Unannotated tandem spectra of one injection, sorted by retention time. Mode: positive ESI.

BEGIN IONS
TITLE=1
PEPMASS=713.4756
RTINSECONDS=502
713.478 100
711.492 7
710.990 10
690.968 7
690.913 5
690.491 6
304.716 10
226.951 8
132.919 9
87.045 5
END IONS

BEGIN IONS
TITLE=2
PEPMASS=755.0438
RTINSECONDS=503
755.048 100
746.525 21
621.431 18
505.340 29
447.292 34
331.225 18
313.196 20
244.167 18
157.122 18
117.091 33
END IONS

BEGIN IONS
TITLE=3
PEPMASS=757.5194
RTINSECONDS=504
757.520 100
755.545 4
755.040 5
747.029 1
563.382 1
505.327 1
447.289 1
244.166 1
186.125 1
117.092 1
END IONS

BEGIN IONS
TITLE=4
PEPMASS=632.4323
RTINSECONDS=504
632.432 100
630.438 10
362.913 9
294.937 11
226.956 10
200.953 9
184.889 8
99.081 6
90.977 12
81.030 10
END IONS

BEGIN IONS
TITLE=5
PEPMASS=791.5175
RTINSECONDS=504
789.553 7
759.024 16
758.525 42
758.020 76
757.520 100
757.095 6
757.020 11
756.514 13
226.952 12
216.919 8
END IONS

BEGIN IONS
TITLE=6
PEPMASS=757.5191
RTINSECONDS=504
757.521 100
755.538 3
755.044 4
754.544 1
746.528 1
621.418 1
505.335 1
389.252 1
244.165 1
117.091 1
END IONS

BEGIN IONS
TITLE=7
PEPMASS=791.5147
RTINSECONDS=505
789.516 6
787.551 5
759.023 16
758.528 53
758.024 63
757.600 5
757.522 100
757.455 10
757.019 8
226.948 8
END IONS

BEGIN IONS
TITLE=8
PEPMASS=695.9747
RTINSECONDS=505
695.972 100
692.464 67
691.744 30
676.439 33
675.437 35
646.419 29
498.910 30
226.952 38
101.063 31
87.043 91
END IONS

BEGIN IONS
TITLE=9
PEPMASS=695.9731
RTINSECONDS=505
695.982 92
694.015 22
693.502 28
679.931 22
675.443 49
346.784 20
229.139 21
226.949 64
203.126 22
87.045 100
END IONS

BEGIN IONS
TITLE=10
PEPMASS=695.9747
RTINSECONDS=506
695.976 100
693.467 20
675.958 19
675.451 23
343.205 8
258.166 11
243.942 10
226.953 12
200.121 18
87.043 75
END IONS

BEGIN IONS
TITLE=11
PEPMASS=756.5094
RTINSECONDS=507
756.509 100
754.981 4
754.590 4
754.527 5
754.033 6
746.521 4
563.364 4
505.332 5
447.299 5
115.070 4
END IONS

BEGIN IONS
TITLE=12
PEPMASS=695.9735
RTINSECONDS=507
695.983 62
693.498 27
692.457 27
675.452 62
652.448 24
226.953 47
216.919 59
184.890 26
90.972 25
87.043 100
END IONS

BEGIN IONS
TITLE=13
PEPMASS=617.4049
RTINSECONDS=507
617.407 100
615.588 9
615.438 13
614.926 11
605.606 4
573.358 6
515.302 5
226.952 5
206.136 5
157.121 6
END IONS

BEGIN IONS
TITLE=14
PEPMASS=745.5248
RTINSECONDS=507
743.506 54
742.995 72
742.496 100
447.293 25
302.209 25
244.167 23
215.148 25
186.123 23
175.134 27
117.091 30
END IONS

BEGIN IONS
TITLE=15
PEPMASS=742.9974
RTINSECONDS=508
742.999 100
740.020 17
719.998 35
719.500 19
563.374 18
215.145 17
175.135 25
158.965 20
117.093 28
81.033 17
END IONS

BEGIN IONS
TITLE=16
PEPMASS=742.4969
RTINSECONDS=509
742.499 100
740.507 7
720.001 4
719.484 11
661.461 5
273.190 5
226.950 9
200.119 7
115.074 8
81.032 7
END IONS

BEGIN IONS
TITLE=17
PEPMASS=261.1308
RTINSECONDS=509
261.130 100
192.137 5
189.091 4
182.896 6
151.113 6
90.970 5
END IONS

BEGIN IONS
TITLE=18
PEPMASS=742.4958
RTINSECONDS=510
742.495 100
740.601 4
740.524 7
740.023 13
737.861 4
677.442 5
325.218 4
226.951 7
213.111 4
117.090 6
END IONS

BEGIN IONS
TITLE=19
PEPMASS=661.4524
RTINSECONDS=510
661.452 100
659.509 8
620.228 8
320.862 13
252.872 8
226.941 9
184.885 18
159.138 7
157.123 11
137.101 8
END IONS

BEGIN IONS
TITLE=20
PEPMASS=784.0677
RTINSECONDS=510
781.606 56
781.513 50
775.542 39
679.467 38
649.569 42
389.251 54
226.953 100
175.135 70
148.003 77
117.089 52
END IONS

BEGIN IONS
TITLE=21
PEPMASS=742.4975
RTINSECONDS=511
742.498 100
740.528 4
740.161 4
740.035 10
739.611 4
739.452 3
720.508 4
720.001 8
719.491 11
226.951 6
END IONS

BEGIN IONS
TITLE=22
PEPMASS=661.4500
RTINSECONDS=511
661.452 100
524.841 6
400.263 5
309.282 6
258.182 6
252.874 7
200.123 6
184.890 14
158.963 6
87.045 7
END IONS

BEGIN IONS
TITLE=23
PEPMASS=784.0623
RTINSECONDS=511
784.066 100
679.476 27
505.330 35
360.247 26
226.954 26
215.141 33
175.134 40
148.001 29
117.090 64
81.032 32
END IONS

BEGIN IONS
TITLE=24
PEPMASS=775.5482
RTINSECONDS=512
742.499 56
505.336 38
447.299 49
273.186 100
244.167 75
233.174 49
215.144 39
186.124 64
117.093 67
81.031 40
END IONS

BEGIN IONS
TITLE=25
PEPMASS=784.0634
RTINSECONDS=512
784.061 100
737.501 32
619.408 27
505.341 25
447.294 37
252.873 25
226.954 24
215.142 30
175.134 46
117.090 43
END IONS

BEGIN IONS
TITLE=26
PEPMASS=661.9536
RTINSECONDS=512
661.950 100
659.483 8
553.330 4
350.162 4
337.101 4
327.079 4
320.869 7
293.193 5
184.890 16
157.128 5
END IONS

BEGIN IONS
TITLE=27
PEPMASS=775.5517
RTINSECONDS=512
505.342 49
447.288 44
389.255 44
302.204 60
273.187 76
244.161 86
215.145 84
186.123 100
175.132 88
117.091 71
END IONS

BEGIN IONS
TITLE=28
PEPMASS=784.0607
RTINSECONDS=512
784.061 100
781.541 19
776.558 20
679.459 27
563.379 20
505.336 22
331.222 28
244.169 22
226.955 20
117.091 37
END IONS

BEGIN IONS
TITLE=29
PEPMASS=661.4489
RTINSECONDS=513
661.453 100
659.453 4
456.847 3
391.266 3
264.192 3
235.163 3
226.954 5
218.921 2
206.146 2
184.884 3
END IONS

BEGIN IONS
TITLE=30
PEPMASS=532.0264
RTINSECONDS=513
532.024 100
530.338 6
529.376 5
524.487 5
284.819 7
226.951 20
208.001 4
184.892 8
158.963 6
90.976 7
END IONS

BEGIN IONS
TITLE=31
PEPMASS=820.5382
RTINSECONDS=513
818.009 7
817.557 7
788.535 8
788.045 27
787.546 55
787.044 85
786.542 100
337.102 10
226.949 8
158.964 9
END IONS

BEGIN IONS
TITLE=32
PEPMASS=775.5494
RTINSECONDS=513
621.417 24
563.383 22
302.207 39
273.188 88
244.167 50
215.145 35
186.122 47
175.133 51
117.090 100
101.094 23
END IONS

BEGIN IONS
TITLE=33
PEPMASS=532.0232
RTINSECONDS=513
532.022 100
529.392 3
473.408 4
405.081 5
282.273 3
267.845 3
251.016 4
226.947 16
184.887 4
90.974 5
END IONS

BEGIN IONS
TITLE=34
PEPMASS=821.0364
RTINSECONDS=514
817.593 5
788.555 6
788.042 17
787.547 41
787.043 100
786.541 70
438.293 5
362.935 7
226.950 15
158.962 5
END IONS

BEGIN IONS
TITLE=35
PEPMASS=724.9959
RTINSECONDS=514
724.992 100
721.605 15
704.953 21
704.466 31
337.110 18
258.162 21
252.881 22
226.950 21
203.124 14
87.044 23
END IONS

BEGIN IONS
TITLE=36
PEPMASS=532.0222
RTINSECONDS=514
532.024 100
530.344 4
365.138 3
362.932 2
247.828 2
244.168 2
226.953 12
158.964 4
90.975 3
81.046 3
END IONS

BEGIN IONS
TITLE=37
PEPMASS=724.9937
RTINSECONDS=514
725.004 100
721.517 41
705.463 32
704.971 42
704.476 72
685.438 25
675.441 33
261.170 28
216.930 28
87.043 62
END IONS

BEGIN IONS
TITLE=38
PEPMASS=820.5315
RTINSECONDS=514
816.581 7
788.547 7
788.052 16
787.541 56
787.038 72
786.542 100
786.485 9
785.528 8
515.894 5
226.954 6
END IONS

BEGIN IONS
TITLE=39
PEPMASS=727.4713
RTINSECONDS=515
727.473 100
725.493 10
724.994 13
704.968 3
704.465 4
287.181 1
229.142 2
203.126 2
200.122 2
87.044 4
END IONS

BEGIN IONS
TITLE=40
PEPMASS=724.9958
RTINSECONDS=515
724.994 100
722.515 23
705.468 27
704.975 43
704.467 42
691.349 22
258.163 35
203.130 28
184.888 24
87.043 44
END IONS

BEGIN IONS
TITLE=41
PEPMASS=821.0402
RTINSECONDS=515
788.549 7
788.050 16
787.544 53
787.227 5
787.044 98
786.542 100
786.459 7
786.026 14
785.532 11
226.948 6
END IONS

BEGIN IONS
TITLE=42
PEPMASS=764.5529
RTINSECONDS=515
727.972 94
727.470 100
233.173 36
226.952 40
216.921 26
204.154 25
175.133 37
117.090 50
108.089 27
99.080 42
END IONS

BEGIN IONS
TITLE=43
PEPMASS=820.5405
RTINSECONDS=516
817.019 7
788.053 18
787.546 42
787.043 76
786.543 100
786.042 13
785.558 5
785.516 8
226.953 9
90.977 5
END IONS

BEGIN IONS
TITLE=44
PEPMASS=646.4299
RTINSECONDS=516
646.433 100
644.413 7
643.953 9
611.383 8
449.753 6
337.102 47
337.051 8
264.181 8
226.953 11
206.128 6
END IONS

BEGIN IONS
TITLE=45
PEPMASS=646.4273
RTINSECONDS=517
646.429 100
644.453 8
643.947 5
623.937 3
337.104 14
226.952 5
206.148 3
184.891 3
158.965 7
157.125 8
END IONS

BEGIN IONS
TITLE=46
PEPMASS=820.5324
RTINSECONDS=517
820.526 7
817.572 10
817.074 10
788.538 8
788.044 26
787.544 52
787.042 88
786.538 100
786.057 9
785.534 23
END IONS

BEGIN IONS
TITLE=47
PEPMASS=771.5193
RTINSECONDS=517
771.521 100
621.418 31
445.281 28
389.250 38
226.951 42
215.144 25
186.121 24
157.102 33
117.090 33
87.043 28
END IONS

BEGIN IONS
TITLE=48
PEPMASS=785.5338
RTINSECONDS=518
785.534 100
783.559 5
783.066 3
679.456 5
621.418 3
365.135 8
302.213 4
226.950 3
175.132 3
99.079 3
END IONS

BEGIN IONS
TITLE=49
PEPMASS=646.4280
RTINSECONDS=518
646.431 100
644.469 6
644.419 4
643.707 3
469.324 3
346.794 3
337.102 24
322.210 3
206.127 3
158.968 3
END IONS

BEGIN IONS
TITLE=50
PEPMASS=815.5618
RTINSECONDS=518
815.563 100
787.534 11
787.049 26
786.541 45
785.533 12
727.469 12
525.874 9
467.806 11
226.955 12
186.123 11
END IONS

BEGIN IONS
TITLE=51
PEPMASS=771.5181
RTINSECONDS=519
771.521 100
769.044 6
748.522 5
563.377 4
505.334 8
498.904 5
273.189 5
186.124 8
117.090 4
99.079 4
END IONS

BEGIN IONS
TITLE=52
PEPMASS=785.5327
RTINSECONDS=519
785.532 100
783.555 5
783.061 5
679.463 4
563.397 4
447.293 4
365.134 15
337.101 4
273.189 5
226.949 6
END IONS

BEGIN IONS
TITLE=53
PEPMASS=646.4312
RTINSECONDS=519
646.426 100
644.450 7
643.942 7
337.103 15
337.076 4
226.946 3
206.141 5
184.889 3
99.081 6
90.975 4
END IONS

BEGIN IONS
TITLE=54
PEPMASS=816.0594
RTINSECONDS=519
816.063 100
814.553 13
813.584 7
813.078 5
787.552 8
787.038 29
786.531 23
786.027 9
363.914 7
267.177 7
END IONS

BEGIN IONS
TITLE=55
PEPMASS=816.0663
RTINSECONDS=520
816.065 100
814.541 5
813.602 5
787.055 7
786.545 12
785.528 4
612.924 3
505.336 4
226.953 5
117.090 3
END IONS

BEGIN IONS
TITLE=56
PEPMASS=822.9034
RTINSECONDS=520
822.900 100
821.252 14
820.912 9
820.597 11
819.617 10
787.531 11
787.048 25
786.536 33
505.329 11
226.953 16
END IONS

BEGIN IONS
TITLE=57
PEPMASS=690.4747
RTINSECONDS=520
690.474 100
688.495 5
669.461 5
380.290 4
337.112 5
284.814 7
226.951 7
206.137 5
158.961 6
99.081 4
END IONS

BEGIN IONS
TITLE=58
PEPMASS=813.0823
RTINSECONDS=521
813.076 100
810.510 29
679.464 25
496.326 29
371.240 26
313.197 32
244.169 41
175.133 45
157.126 30
117.092 33
END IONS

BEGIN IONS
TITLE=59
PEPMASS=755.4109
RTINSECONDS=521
752.516 3
733.976 4
733.485 4
694.580 4
690.598 4
338.109 13
337.105 100
255.207 4
226.954 3
87.044 7
END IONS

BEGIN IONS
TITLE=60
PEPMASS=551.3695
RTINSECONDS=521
551.368 100
549.333 10
521.642 9
352.894 8
344.812 10
298.348 15
245.946 8
242.934 9
216.906 9
80.946 10
END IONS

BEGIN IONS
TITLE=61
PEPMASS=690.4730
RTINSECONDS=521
690.475 100
688.499 7
687.989 8
420.882 3
294.200 2
226.951 3
195.007 3
157.120 4
117.092 2
99.077 3
END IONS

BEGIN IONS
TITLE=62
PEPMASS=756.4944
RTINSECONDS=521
756.494 100
754.524 7
754.017 8
733.988 7
733.485 5
339.120 4
338.112 22
337.103 84
226.953 7
87.044 9
END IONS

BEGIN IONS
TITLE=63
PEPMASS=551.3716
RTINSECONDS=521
551.375 100
549.497 6
549.285 5
517.756 4
298.344 9
280.273 4
226.951 8
184.893 4
157.102 4
125.136 5
END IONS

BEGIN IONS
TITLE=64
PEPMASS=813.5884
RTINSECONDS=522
813.587 100
545.384 35
505.345 43
447.299 46
409.261 32
389.254 34
226.957 33
175.131 35
157.123 32
117.089 57
END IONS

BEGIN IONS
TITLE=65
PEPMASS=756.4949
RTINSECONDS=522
756.495 100
754.593 3
754.516 8
754.020 14
441.307 3
338.108 7
337.104 34
337.063 3
226.951 3
87.042 3
END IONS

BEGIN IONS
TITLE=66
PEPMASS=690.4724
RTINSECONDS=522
690.474 100
688.553 3
688.493 4
688.000 4
687.461 4
352.801 4
226.952 3
216.922 4
99.080 3
90.978 3
END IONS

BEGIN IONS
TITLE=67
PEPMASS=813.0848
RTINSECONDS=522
813.089 100
795.550 29
621.420 41
505.335 36
447.297 47
331.212 28
313.196 23
215.147 30
175.131 25
157.117 21
END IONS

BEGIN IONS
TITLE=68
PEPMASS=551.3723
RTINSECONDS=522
551.372 100
371.252 3
338.101 2
298.353 3
296.256 2
244.164 2
243.851 2
216.922 3
184.889 3
161.048 2
END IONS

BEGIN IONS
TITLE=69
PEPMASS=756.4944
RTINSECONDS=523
756.494 100
754.591 3
754.516 10
754.011 11
733.999 3
733.492 5
338.107 3
337.103 25
258.161 2
87.043 3
END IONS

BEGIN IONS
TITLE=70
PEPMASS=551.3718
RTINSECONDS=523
551.372 100
548.840 2
507.829 2
488.066 2
389.259 2
298.346 3
226.953 3
184.891 4
157.103 3
130.103 2
END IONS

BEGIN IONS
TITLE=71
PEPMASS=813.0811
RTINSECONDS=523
813.087 100
737.506 20
679.471 22
621.421 37
563.377 18
505.337 16
447.293 23
331.217 18
175.132 18
117.093 22
END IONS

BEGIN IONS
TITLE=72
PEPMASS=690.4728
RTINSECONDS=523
690.470 100
688.949 3
688.497 5
687.150 2
556.861 3
243.167 2
235.159 4
226.952 8
184.890 2
81.031 2
END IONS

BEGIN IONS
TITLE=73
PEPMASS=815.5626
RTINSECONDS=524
815.562 100
813.585 5
813.083 5
679.456 1
563.379 1
505.334 1
447.294 1
273.187 1
244.167 1
117.090 1
END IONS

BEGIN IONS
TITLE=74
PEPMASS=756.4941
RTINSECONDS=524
756.495 100
754.515 12
754.020 8
734.495 2
733.993 3
733.496 5
338.109 3
337.105 22
226.948 2
87.042 5
END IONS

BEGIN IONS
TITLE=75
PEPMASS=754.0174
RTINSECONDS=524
754.022 61
734.493 19
733.984 8
733.497 25
704.981 10
399.237 9
338.112 21
337.105 100
226.949 9
87.043 23
END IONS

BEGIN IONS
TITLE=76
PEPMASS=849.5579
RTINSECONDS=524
823.583 3
822.577 5
817.599 4
817.062 11
816.567 53
816.385 4
816.063 98
815.789 4
815.561 100
226.949 6
END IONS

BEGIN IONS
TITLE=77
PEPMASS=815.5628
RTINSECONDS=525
815.562 100
813.584 4
813.085 4
737.499 1
679.466 1
621.420 1
563.375 1
505.335 1
447.294 1
175.133 1
END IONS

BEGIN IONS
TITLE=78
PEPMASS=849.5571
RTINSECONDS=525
823.261 5
822.898 6
818.069 6
817.582 6
817.068 20
816.568 43
816.064 81
815.561 100
815.054 5
226.951 5
END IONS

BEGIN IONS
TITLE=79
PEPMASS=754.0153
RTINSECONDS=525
754.018 37
734.485 9
733.981 19
733.494 13
690.600 9
338.110 19
337.105 100
203.127 8
158.964 8
87.043 24
END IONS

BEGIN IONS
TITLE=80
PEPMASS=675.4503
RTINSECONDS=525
675.447 100
673.474 13
672.974 9
365.135 44
337.106 17
261.113 14
235.159 11
226.951 25
184.886 8
157.121 12
END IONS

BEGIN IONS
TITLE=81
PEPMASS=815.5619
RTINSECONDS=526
815.562 100
813.586 4
813.083 4
737.501 1
679.462 1
621.423 1
505.335 1
447.294 1
389.252 1
273.189 1
END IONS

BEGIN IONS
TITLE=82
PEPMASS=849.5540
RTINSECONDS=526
818.064 3
817.567 8
817.068 14
816.564 33
816.065 58
815.564 100
815.052 6
814.557 4
666.644 3
226.948 5
END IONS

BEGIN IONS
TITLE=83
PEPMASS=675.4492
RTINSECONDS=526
675.447 100
672.968 8
652.447 9
365.137 13
346.790 6
337.100 19
264.928 6
158.958 6
157.125 13
87.046 6
END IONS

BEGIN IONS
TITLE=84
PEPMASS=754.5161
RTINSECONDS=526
754.521 26
734.011 12
733.484 17
339.104 5
338.104 29
337.105 100
284.814 6
226.953 11
216.918 6
198.089 6
END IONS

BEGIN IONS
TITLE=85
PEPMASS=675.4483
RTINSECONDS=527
675.447 100
673.472 7
672.956 5
631.403 4
365.134 6
338.095 4
337.103 10
264.934 4
200.956 4
157.128 6
END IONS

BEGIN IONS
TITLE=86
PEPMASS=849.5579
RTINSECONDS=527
823.232 4
822.569 3
817.576 4
817.069 17
816.566 36
816.061 93
815.562 100
815.042 5
814.557 7
226.951 5
END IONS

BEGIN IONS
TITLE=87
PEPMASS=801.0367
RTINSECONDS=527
801.038 100
679.459 36
563.377 38
505.332 37
447.294 45
244.165 57
215.145 38
186.124 45
117.090 42
115.075 44
END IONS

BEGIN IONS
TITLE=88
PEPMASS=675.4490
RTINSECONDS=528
675.447 100
673.476 9
672.968 7
652.443 8
410.232 4
365.136 7
337.102 10
226.948 7
200.948 5
157.119 4
END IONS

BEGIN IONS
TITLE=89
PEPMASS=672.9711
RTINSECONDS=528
672.973 45
671.466 22
671.003 27
670.936 29
670.439 41
669.935 100
669.435 98
652.434 35
252.871 28
200.953 19
END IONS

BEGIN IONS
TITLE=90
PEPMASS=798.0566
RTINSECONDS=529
798.062 43
796.554 47
795.545 78
794.495 40
779.038 35
778.543 30
778.043 81
777.532 65
226.948 100
158.965 42
END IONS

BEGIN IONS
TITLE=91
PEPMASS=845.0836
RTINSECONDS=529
845.086 97
843.565 19
842.244 18
841.918 24
841.570 23
822.578 18
816.559 43
816.060 100
815.557 100
814.544 23
END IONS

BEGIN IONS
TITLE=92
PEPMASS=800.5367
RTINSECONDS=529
800.539 100
798.567 7
798.058 7
777.527 11
244.169 8
226.951 7
215.146 9
186.124 8
117.091 8
99.080 7
END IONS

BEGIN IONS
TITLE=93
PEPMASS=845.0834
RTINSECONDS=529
845.086 100
843.559 24
842.582 17
841.907 22
822.574 17
816.568 23
816.064 41
815.560 47
365.135 18
226.954 17
END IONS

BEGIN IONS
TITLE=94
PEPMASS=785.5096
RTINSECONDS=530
785.517 100
783.535 10
783.049 7
763.845 13
762.513 6
366.134 6
365.135 23
216.921 5
184.886 9
87.044 13
END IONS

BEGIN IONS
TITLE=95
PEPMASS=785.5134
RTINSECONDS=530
785.514 100
783.529 9
783.040 8
763.011 6
762.513 9
488.293 3
365.132 10
229.140 3
226.946 3
87.044 7
END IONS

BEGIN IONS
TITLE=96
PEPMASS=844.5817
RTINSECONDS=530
844.580 100
842.591 11
842.241 7
841.914 7
841.580 15
840.904 8
816.064 8
815.562 9
365.139 10
226.951 7
END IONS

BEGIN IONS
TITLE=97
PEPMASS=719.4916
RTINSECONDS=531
719.493 100
717.021 15
603.475 7
337.103 7
320.879 7
264.264 8
226.949 14
184.890 16
87.042 9
81.031 7
END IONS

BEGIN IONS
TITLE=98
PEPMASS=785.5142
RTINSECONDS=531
785.515 100
783.540 8
783.037 10
763.511 2
763.024 3
762.521 4
733.484 2
226.949 4
203.127 2
87.044 5
END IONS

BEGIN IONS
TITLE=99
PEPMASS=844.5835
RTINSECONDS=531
844.581 100
842.602 9
842.241 4
841.919 4
841.568 7
841.241 4
823.240 4
816.055 5
815.556 5
365.139 3
END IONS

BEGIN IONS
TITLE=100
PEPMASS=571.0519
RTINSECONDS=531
571.056 100
567.205 6
544.215 7
276.056 6
259.136 6
244.842 7
200.956 14
175.131 6
158.965 10
117.091 11
END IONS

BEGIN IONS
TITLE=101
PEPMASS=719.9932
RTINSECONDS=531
719.998 100
362.756 6
300.209 7
252.869 9
226.951 10
216.923 8
184.889 10
158.962 11
157.121 9
87.040 6
END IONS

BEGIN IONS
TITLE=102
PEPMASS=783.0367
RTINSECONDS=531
783.036 100
781.516 23
779.520 34
763.512 29
763.006 48
762.510 68
733.481 16
365.139 25
226.949 17
87.043 42
END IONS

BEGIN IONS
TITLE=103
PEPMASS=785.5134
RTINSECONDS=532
785.514 100
783.536 8
783.191 2
783.035 10
763.514 3
763.013 4
762.514 4
226.952 3
200.123 2
87.043 5
END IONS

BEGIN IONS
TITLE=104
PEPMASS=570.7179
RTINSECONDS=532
570.719 100
387.816 3
380.746 6
362.929 4
343.201 4
284.271 5
276.941 4
229.141 3
226.954 8
200.962 5
END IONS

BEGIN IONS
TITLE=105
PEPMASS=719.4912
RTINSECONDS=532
719.490 100
717.011 7
441.303 2
321.236 2
226.954 3
215.142 5
197.115 3
158.961 4
90.982 2
87.046 3
END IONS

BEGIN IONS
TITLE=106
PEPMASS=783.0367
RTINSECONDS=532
783.037 100
780.550 18
779.510 23
764.188 22
763.513 44
763.007 69
762.504 82
739.502 19
145.086 18
87.043 61
END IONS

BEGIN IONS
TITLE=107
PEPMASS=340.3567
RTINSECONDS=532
340.358 100
338.346 6
338.111 37
226.185 4
196.089 4
185.889 5
155.143 4
130.125 3
88.077 4
81.072 4
END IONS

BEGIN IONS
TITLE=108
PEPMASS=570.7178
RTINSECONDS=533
570.720 100
567.356 2
562.372 1
404.914 2
247.832 1
230.987 2
215.145 2
164.919 1
83.084 2
81.029 2
END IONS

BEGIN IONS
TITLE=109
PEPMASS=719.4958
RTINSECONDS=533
719.494 100
717.009 5
515.881 2
487.239 2
337.104 2
264.179 4
226.958 4
216.932 2
215.163 2
158.961 2
END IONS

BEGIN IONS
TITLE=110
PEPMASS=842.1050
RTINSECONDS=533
842.105 100
840.564 20
822.903 28
822.563 33
679.462 47
447.293 26
389.248 19
226.950 34
175.131 22
117.090 20
END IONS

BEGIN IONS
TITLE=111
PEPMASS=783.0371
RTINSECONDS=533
783.038 100
781.051 19
763.512 36
763.013 44
762.513 79
365.132 20
226.950 17
203.126 21
184.888 17
87.043 69
END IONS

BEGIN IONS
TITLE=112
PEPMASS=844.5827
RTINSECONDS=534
844.583 100
842.607 5
842.248 1
842.105 4
841.910 2
841.579 1
841.231 1
840.901 1
822.577 1
822.245 1
END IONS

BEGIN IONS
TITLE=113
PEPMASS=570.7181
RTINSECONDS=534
570.720 100
567.864 1
554.368 1
545.937 1
545.364 1
447.281 1
365.081 1
337.101 2
287.130 1
228.817 1
END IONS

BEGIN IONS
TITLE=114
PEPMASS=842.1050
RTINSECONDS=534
842.104 100
822.569 29
795.541 21
679.461 21
676.452 20
621.414 22
505.330 27
447.291 22
226.949 20
175.137 23
END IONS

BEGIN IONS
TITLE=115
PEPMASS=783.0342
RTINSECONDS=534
783.036 100
779.507 20
763.505 62
763.014 68
762.509 69
733.505 31
704.459 17
337.109 21
99.079 18
87.044 36
END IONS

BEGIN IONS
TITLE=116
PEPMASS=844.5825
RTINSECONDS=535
844.583 100
842.605 6
842.249 1
842.106 5
841.578 1
841.245 1
621.414 1
563.380 1
331.231 1
117.091 1
END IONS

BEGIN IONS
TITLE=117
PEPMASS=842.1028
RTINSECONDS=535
842.106 100
737.497 20
679.462 32
621.413 19
563.380 17
505.334 28
447.288 20
273.188 21
226.950 28
117.090 24
END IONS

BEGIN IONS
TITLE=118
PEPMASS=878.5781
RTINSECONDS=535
878.583 6
846.586 8
846.097 23
845.588 53
845.085 100
844.586 98
844.085 5
843.568 5
822.237 6
226.948 6
END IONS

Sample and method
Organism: Homo sapiens
MS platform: maXis
Study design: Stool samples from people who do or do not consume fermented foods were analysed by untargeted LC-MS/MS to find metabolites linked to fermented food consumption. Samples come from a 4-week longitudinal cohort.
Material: feces
Title: Danone fermentation study
MassIVE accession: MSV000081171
